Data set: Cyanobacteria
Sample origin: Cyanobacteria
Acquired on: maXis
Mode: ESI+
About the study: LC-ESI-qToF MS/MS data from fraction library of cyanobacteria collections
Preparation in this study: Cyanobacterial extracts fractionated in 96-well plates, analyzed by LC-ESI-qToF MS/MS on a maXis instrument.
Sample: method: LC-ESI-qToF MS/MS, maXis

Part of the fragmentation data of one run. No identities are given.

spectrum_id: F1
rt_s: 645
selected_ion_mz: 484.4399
MZ | rel_int
:-: | :-:
50.0289 | 0.087
122.0565 | 0.075
206.0399 | 1.000
207.0431 | 0.097
208.0510 | 0.116
226.9529 | 0.082
441.2912 | 0.185
481.5487 | 0.259
482.2987 | 0.095
482.5556 | 0.096
$$$$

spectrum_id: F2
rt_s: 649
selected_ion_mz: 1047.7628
MZ | rel_int
:-: | :-:
405.1206 | 0.083
522.6001 | 0.082
749.5118 | 0.078
911.5750 | 1.000
912.5734 | 0.793
913.5820 | 0.204
914.5953 | 0.082
975.2025 | 0.074
1002.5533 | 0.068
1045.6915 | 0.093
$$$$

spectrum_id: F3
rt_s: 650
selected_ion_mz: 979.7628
MZ | rel_int
:-: | :-:
466.5204 | 0.039
535.2648 | 0.031
655.3322 | 0.037
656.3323 | 0.067
660.3619 | 0.040
911.5707 | 1.000
912.5742 | 0.483
913.5810 | 0.153
914.5749 | 0.048
933.5443 | 0.040
$$$$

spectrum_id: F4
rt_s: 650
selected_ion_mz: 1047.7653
MZ | rel_int
:-: | :-:
409.1796 | 0.049
573.4556 | 0.045
646.7645 | 0.048
655.3345 | 0.063
665.8011 | 0.046
749.5215 | 0.047
845.3258 | 0.056
911.5711 | 1.000
912.5757 | 0.708
913.5876 | 0.136
$$$$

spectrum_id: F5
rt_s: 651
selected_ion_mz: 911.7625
MZ | rel_int
:-: | :-:
493.2748 | 0.112
494.2798 | 0.129
497.3159 | 0.116
655.3290 | 1.000
656.3302 | 0.378
657.3361 | 0.174
659.3602 | 0.318
660.3577 | 0.135
749.5167 | 0.221
750.5165 | 0.151
$$$$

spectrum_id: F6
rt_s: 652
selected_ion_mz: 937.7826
MZ | rel_int
:-: | :-:
226.9472 | 1.000
579.2146 | 0.281
655.1721 | 0.297
657.3402 | 0.346
658.3365 | 0.297
683.3544 | 0.297
775.5338 | 0.357
794.6512 | 0.303
804.7927 | 0.281
935.5201 | 0.292
$$$$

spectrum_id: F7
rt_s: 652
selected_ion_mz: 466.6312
MZ | rel_int
:-: | :-:
133.0843 | 0.757
182.1850 | 0.568
240.2703 | 0.568
242.2879 | 1.000
284.8138 | 0.798
307.8344 | 0.676
334.8268 | 0.622
336.1573 | 0.662
350.8290 | 0.595
463.3016 | 0.919
$$$$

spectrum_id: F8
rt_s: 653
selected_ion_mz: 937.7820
MZ | rel_int
:-: | :-:
127.1349 | 0.396
158.9650 | 0.433
226.9500 | 1.000
362.9275 | 0.273
363.9437 | 0.294
523.6009 | 0.358
566.9006 | 0.465
655.3257 | 0.396
657.3519 | 0.551
787.7621 | 0.289
$$$$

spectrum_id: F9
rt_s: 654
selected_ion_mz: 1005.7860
MZ | rel_int
:-: | :-:
226.9509 | 0.209
227.9534 | 0.171
566.8989 | 0.171
634.8818 | 0.245
655.3253 | 0.162
775.5170 | 0.160
937.5898 | 1.000
938.5936 | 0.712
939.5925 | 0.259
940.6030 | 0.169
$$$$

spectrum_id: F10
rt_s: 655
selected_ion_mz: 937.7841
MZ | rel_int
:-: | :-:
139.9786 | 0.155
226.9503 | 0.264
493.2745 | 0.170
655.3287 | 1.000
656.3391 | 0.595
657.3400 | 0.285
685.3768 | 0.623
686.3911 | 0.382
702.8583 | 0.148
775.5369 | 0.356
$$$$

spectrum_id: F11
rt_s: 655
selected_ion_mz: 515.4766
MZ | rel_int
:-: | :-:
159.0746 | 0.239
173.0904 | 0.284
239.0809 | 0.172
400.8334 | 0.197
415.3155 | 1.000
416.1292 | 0.175
416.3222 | 0.628
417.3236 | 0.179
429.3367 | 0.232
471.8056 | 0.270
$$$$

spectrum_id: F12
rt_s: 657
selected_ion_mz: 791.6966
MZ | rel_int
:-: | :-:
226.9526 | 0.333
279.0802 | 0.194
495.2899 | 0.197
509.2680 | 0.219
523.3206 | 0.177
525.3362 | 0.163
677.4259 | 0.219
678.4328 | 0.233
729.5313 | 0.258
789.5521 | 1.000
$$$$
